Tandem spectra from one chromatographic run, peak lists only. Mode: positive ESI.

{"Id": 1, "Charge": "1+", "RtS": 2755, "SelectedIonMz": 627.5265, "mass": [159.1298,199.1169,202.1533,203.1992,263.3242,267.1942,268.2702,269.3206,291.2425,319.3760,339.4077,340.3894,341.3308,342.3132,343.3371,347.4143,469.4449,609.5383], "ab": [2.9,2.6,2.7,2.6,2.6,3.0,4.4,3.5,2.2,4.7,8.8,17.8,77.0,100.0,65.0,6.2,2.7,3.4]}

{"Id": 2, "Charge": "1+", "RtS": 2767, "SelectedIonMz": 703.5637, "mass": [183.9860,184.9746,185.9792,684.7626,685.6646], "ab": [100.0,28.8,10.2,4.6,12.4]}

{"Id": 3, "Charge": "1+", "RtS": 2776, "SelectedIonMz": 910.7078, "mass": [112.8385,117.9457,145.8462,161.9727,184.0730,184.2198,272.0541,283.0187,284.0222,330.2731,461.0288,525.2068,526.5046,621.7461,627.5396,628.5375,650.5234,806.2386], "ab": [2.9,2.9,3.4,2.5,10.9,3.4,3.4,100.0,21.4,3.1,3.0,3.2,2.8,2.8,4.3,19.2,6.3,3.4]}

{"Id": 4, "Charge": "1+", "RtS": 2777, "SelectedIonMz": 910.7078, "mass": [283.1602,285.0499,553.3610,608.4763,622.4916,623.6434,628.7258,644.6049,648.5280,649.7053,650.6967,651.6940,725.7625,822.9160,851.7845,852.7324,878.5216,892.7883], "ab": [62.0,5.3,4.8,5.6,5.7,4.9,25.3,8.7,9.3,15.5,100.0,31.3,87.8,5.4,6.8,5.8,4.9,5.9]}

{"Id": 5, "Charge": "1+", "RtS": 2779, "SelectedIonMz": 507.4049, "mass": [224.9923,241.1231,253.1121,268.2591,271.1048,283.2880,293.3551,353.0024,376.3213,413.4010,433.5064,447.4442,448.4895,468.4638,477.4232,489.5526,490.4960,495.3764], "ab": [6.1,4.5,10.1,5.5,14.7,5.6,6.1,4.8,5.9,4.9,6.5,9.7,29.3,6.8,6.1,100.0,13.1,7.1]}

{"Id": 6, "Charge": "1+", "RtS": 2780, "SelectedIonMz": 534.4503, "mass": [173.1213,177.1050,286.2706,420.3455,446.3295,452.8615,457.2932,476.5221,490.8354,492.4772,498.6684,499.3700,500.2215,502.4130,506.5336,516.6724,517.4796,525.5912], "ab": [7.1,6.6,5.8,7.3,5.4,5.3,12.4,7.5,5.6,11.5,11.8,5.3,9.2,10.3,6.5,100.0,49.4,12.6]}

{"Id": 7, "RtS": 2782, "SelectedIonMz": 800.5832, "mass": [184.0128,341.3275,496.4633,503.4917,580.5360,601.6642,617.6937,618.6406,641.6180,659.6207,680.5692,739.5170,740.6562,741.6442,742.6776,764.6698,782.6537,783.7133], "ab": [100.0,5.1,3.6,3.7,3.3,4.7,10.1,2.9,5.6,8.8,3.5,4.1,3.9,28.4,5.6,3.7,65.6,8.1]}

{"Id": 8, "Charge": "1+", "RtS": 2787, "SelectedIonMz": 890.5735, "mass": [415.3498,566.3945,606.3409,628.7377,630.7446,664.7133,706.7190,707.6030,722.3760,747.5334,801.5914,808.1656,816.7272,830.5864,831.7033,832.8013,872.7616,873.8446], "ab": [16.6,23.6,10.3,14.4,16.6,12.8,11.2,49.1,12.3,24.7,9.4,24.4,20.5,13.5,100.0,19.5,40.2,18.9]}

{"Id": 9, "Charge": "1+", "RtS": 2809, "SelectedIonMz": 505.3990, "mass": [123.1100,151.0833,167.1765,173.1400,189.1737,203.1417,236.1417,268.2701,339.3876,377.7744,443.4836,445.5148,447.4130,469.5365,477.3799,487.4400,488.4627,496.9271], "ab": [17.9,8.8,8.5,8.2,8.3,9.4,8.3,9.6,8.2,9.7,14.2,26.2,27.3,22.3,8.7,100.0,16.6,33.5]}

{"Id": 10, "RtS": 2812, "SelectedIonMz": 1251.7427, "mass": [884.7822,885.7689,886.7430,1046.8761,1047.8287,1048.8202], "ab": [33.0,100.0,40.9,14.3,76.0,34.4]}

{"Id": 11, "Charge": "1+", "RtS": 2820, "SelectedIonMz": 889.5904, "mass": [184.0319,265.0299,446.1614,555.8530,584.8461,626.8318,629.6696,704.9304,721.7737,816.5744,831.3344,845.4554,853.9768,857.7322,871.0098,872.1430,872.7834,889.5941], "ab": [16.2,20.4,16.2,19.5,18.0,24.2,35.3,29.7,19.5,29.0,33.9,17.1,16.0,19.1,16.7,26.8,37.6,100.0]}

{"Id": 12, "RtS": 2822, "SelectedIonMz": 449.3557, "mass": [83.1176,85.0495,86.0454,87.0910,100.0517,141.1547,142.0847,143.0473,149.0688,150.0484,151.0917,289.1555,290.2017,291.1983,308.3198,309.3262,362.7719,432.5189], "ab": [2.5,23.9,14.8,2.2,10.5,75.3,61.9,17.5,4.9,8.3,4.7,43.2,83.3,100.0,21.5,25.7,4.2,2.6]}

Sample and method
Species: Papio anubis
MS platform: LTQ Orbitrap Velos (Thermo Scientific)
Preparation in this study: Lipid extraction from fetal left ventricle tissue; nanoACQUITY UPLC HSS T3 reverse-phase column, positive ESI, LTQ Orbitrap Velos, m/z 200-2000.
Study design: Study of how moderate maternal nutrient restriction causing intrauterine growth restriction affects fetal baboon cardiac tissue. Lipidomics of fetal heart tissue was done, with fetuses from control-fed or 70% diet-restricted mothers.
Material: fetal cardiac tissue
Data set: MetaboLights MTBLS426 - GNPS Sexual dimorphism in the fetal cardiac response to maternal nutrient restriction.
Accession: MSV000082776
